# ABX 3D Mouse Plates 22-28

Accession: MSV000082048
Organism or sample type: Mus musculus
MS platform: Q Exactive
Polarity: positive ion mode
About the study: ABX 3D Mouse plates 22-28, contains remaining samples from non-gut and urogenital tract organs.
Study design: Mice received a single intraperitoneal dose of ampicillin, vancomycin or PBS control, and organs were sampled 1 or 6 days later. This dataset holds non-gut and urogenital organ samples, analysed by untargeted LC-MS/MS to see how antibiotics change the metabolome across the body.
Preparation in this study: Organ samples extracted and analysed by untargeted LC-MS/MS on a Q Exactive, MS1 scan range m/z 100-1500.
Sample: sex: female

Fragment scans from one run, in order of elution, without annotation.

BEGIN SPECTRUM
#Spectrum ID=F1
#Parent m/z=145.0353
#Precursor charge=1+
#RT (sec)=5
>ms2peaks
122.0193: 999
84.9599: 121
121.9665: 108
97.0077: 54
104.0089: 51
126.9557: 29
145.0354: 27
END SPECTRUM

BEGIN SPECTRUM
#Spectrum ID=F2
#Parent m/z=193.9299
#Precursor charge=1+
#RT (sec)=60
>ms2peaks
135.0440: 999
58.0656: 271
188.9240: 93
193.9306: 88
170.9139: 55
107.0492: 49
84.9599: 21
END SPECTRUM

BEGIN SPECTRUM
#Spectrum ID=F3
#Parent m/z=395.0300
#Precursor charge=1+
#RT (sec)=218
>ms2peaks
367.0383: 999
385.0489: 772
352.0154: 141
193.1703: 80
83.0186: 69
END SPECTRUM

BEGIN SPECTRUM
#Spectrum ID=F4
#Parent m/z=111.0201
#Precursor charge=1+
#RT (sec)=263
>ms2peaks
88.0043: 999
70.9421: 408
87.0042: 393
97.0096: 363
89.0021: 210
88.9527: 160
70.9581: 115
98.0074: 73
77.9990: 39
83.0604: 38
78.9993: 36
69.9344: 36
70.0655: 27
96.0092: 26
105.0030: 23
END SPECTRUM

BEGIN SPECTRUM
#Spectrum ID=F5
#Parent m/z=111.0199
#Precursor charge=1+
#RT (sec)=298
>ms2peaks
88.0043: 999
87.0041: 565
70.9421: 354
97.0096: 318
89.0021: 211
77.9991: 122
88.9525: 103
98.0072: 64
70.9581: 45
56.9653: 31
96.0095: 30
78.9986: 25
END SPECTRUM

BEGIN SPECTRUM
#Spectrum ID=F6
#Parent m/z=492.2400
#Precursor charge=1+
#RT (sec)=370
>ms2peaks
449.1975: 999
154.9417: 485
210.9682: 446
172.9522: 367
228.9785: 349
136.9312: 283
450.1987: 255
492.2444: 226
192.9574: 116
431.1914: 109
393.1708: 95
467.2086: 75
58.0653: 53
80.0481: 52
END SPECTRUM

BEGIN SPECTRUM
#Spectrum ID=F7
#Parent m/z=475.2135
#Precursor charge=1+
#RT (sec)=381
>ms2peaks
475.2134: 999
172.9525: 368
210.9683: 325
154.9417: 234
457.2033: 121
228.9785: 102
136.9314: 97
148.1344: 62
339.2211: 60
203.9703: 53
153.0981: 50
END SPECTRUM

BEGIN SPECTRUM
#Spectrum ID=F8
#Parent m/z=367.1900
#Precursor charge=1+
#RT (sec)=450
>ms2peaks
303.1458: 999
321.1576: 616
173.0107: 510
174.9900: 458
189.0051: 400
177.0058: 311
116.9717: 304
285.1349: 238
158.9951: 212
187.0267: 181
181.0519: 172
145.0157: 165
191.0219: 93
170.9951: 92
131.0004: 91
185.0103: 90
339.1689: 84
159.0317: 82
116.9847: 82
203.0205: 79
157.0158: 63
326.1619: 61
304.1489: 58
143.0000: 53
169.0521: 53
76.0333: 36
51.0607: 32
END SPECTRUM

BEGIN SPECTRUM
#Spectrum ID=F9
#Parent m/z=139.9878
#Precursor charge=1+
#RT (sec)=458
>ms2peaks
116.9719: 999
57.9353: 169
98.9613: 100
139.9879: 49
74.0967: 45
END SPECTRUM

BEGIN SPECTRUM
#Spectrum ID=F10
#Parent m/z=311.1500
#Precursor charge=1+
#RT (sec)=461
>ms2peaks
189.0056: 999
174.9901: 495
185.0106: 392
203.0211: 330
131.0002: 282
143.0001: 231
199.0260: 207
170.9953: 184
195.0678: 155
157.0158: 133
181.0520: 125
167.0364: 104
140.9845: 103
153.0213: 102
213.0419: 98
209.0836: 62
116.9844: 60
293.2275: 59
171.0315: 53
145.0157: 48
128.9844: 41
83.0855: 40
154.9995: 40
309.1384: 39
69.0703: 38
149.0105: 37
169.0168: 36
151.0042: 34
57.0700: 31
181.0164: 31
215.0212: 30
71.0860: 25
139.0049: 25
191.0016: 24
84.0674: 23
END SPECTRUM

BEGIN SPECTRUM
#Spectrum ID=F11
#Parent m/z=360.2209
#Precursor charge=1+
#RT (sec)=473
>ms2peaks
319.1943: 999
337.2050: 585
320.1968: 104
338.2076: 85
360.2217: 38
56.9653: 35
END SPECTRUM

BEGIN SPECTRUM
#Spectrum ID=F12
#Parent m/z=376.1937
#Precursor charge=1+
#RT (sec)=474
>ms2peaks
335.1667: 999
333.1516: 183
336.1707: 107
334.1722: 91
331.1353: 41
237.0567: 26
376.1930: 21
END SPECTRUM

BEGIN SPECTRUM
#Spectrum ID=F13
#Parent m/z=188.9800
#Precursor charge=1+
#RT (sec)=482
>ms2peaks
172.0875: 999
148.0871: 669
151.0384: 564
149.0706: 471
120.9647: 445
107.0611: 418
END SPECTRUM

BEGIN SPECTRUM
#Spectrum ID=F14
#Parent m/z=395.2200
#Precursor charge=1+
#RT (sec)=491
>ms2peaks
331.1778: 999
189.0055: 770
174.9901: 729
173.0108: 695
313.1665: 553
158.9950: 430
349.1884: 379
116.9719: 366
177.0056: 331
185.0107: 243
116.9844: 240
131.0003: 236
187.0262: 230
145.0156: 224
170.9949: 221
181.0523: 200
203.0214: 193
209.0836: 181
199.0263: 172
167.0368: 145
191.0214: 141
195.0687: 139
157.0156: 137
140.0001: 128
142.9999: 120
332.1797: 112
213.0421: 108
354.1935: 95
155.0364: 91
367.1992: 74
153.0207: 72
169.0516: 72
159.0316: 71
217.0372: 71
314.1703: 70
156.9795: 59
END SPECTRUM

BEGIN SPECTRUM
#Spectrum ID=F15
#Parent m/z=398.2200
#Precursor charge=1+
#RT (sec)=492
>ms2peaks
176.9854: 999
191.0010: 845
333.1730: 787
175.0060: 616
334.1750: 532
315.1614: 396
160.9908: 378
118.9674: 377
316.1664: 332
147.0110: 329
115.9643: 328
351.1855: 313
118.9799: 298
352.1874: 261
179.0011: 243
205.0169: 240
172.9902: 232
187.0060: 232
132.9962: 145
184.0732: 141
189.0218: 135
264.2672: 123
144.9957: 119
159.0109: 116
176.0077: 113
211.0780: 111
335.1716: 110
192.0028: 101
169.0319: 92
197.0629: 91
193.0170: 88
133.9745: 85
183.0483: 83
317.1611: 82
177.9880: 74
178.9823: 69
END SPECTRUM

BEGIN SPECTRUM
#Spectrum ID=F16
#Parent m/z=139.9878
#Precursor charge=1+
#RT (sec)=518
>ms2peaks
116.9719: 999
57.9353: 175
98.9613: 97
74.0967: 75
139.9879: 50
END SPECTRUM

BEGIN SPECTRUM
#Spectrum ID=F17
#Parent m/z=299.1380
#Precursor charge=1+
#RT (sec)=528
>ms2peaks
299.1388: 999
271.1426: 75
61.0650: 35
END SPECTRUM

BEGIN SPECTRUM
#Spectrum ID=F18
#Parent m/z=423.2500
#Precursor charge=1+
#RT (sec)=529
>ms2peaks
189.0057: 999
359.2104: 785
174.9902: 739
341.1996: 696
173.0107: 579
177.0060: 435
158.9950: 335
203.0214: 329
116.9720: 326
145.0160: 304
185.0111: 281
191.0215: 276
195.0680: 260
187.0268: 249
116.9846: 225
199.0268: 210
377.2224: 196
181.0521: 189
170.9952: 183
167.0369: 181
131.0005: 175
157.0158: 93
155.0368: 92
227.0577: 71
213.0418: 69
237.1151: 67
217.0377: 57
243.0896: 56
171.0314: 55
129.1513: 52
341.8257: 45
201.0437: 45
END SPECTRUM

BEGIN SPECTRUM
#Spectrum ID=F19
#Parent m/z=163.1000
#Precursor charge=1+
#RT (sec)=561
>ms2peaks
163.0979: 999
113.9638: 771
72.9373: 194
131.9747: 193
105.0334: 185
122.0713: 143
123.0798: 48
90.9477: 42
121.0761: 38
136.0869: 31
123.0550: 24
82.0657: 22
115.9429: 20
65.0546: 20
END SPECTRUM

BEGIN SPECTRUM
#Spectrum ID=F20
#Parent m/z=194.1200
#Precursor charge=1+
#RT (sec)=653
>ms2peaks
194.1170: 999
135.0440: 599
58.0657: 111
87.9769: 77
107.0491: 60
END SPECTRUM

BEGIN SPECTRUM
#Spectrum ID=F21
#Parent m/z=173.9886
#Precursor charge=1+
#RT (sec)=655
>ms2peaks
87.9770: 999
118.9680: 895
132.0806: 764
159.1023: 680
64.9939: 621
END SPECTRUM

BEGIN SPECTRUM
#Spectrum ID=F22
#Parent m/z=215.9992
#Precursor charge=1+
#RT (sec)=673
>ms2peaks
87.9771: 999
173.9888: 477
182.8357: 53
END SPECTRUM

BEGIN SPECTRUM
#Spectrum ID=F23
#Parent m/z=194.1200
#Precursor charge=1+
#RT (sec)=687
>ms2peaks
194.1169: 999
135.0439: 460
58.0656: 118
150.1053: 61
END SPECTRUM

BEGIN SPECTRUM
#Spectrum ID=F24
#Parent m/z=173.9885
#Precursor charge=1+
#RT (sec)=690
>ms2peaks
118.9679: 999
132.0805: 695
141.9837: 495
87.9773: 427
63.0890: 400
75.0672: 388
57.0889: 305
END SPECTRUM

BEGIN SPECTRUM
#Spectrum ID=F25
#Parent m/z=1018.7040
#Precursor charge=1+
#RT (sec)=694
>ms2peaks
173.9885: 999
215.9989: 459
87.9770: 297
517.6152: 53
277.7629: 51
433.9593: 49
278.3339: 47
196.7668: 45
294.9031: 45
131.0652: 44
78.9911: 40
END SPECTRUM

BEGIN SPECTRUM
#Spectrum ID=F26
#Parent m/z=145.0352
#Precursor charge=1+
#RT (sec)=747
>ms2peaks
122.0193: 999
121.9662: 922
62.9295: 127
84.9598: 121
103.9555: 116
126.9556: 91
118.9675: 73
97.0077: 49
90.9476: 47
55.9349: 45
104.0088: 33
END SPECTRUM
